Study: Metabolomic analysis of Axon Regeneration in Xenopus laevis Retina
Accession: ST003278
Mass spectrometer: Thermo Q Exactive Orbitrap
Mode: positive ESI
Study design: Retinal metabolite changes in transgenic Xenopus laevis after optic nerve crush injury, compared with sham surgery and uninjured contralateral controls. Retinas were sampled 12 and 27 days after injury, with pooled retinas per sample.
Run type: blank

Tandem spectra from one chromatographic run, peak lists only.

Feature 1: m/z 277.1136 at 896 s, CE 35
{[62.082,11]; [62.087,15]; [70.068,12]; [107.936,12]; [114.981,13]; [131.079,13]; [131.132,13]; [195.769,15]; [217.041,45]; [220.939,12]; [246.139,13]; [268.093,13]; [277.114,1000]}

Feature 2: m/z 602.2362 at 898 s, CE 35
{[91.862,20]; [219.056,69]; [279.093,1000]}

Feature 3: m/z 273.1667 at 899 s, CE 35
{[91.862,10]; [93.962,6]; [94.120,5]; [270.260,5]; [273.167,1000]}

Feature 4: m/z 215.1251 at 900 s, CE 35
{[62.051,24]; [62.076,25]; [84.022,26]; [91.864,54]; [109.132,21]; [114.940,22]; [130.971,35]; [153.837,22]; [158.969,28]; [215.125,1000]}

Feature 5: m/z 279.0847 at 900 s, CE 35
{[201.046,191]; [219.057,1000]}

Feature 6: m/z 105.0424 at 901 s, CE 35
{[53.974,577]; [58.983,667]; [65.920,664]; [81.106,870]; [91.863,1000]}
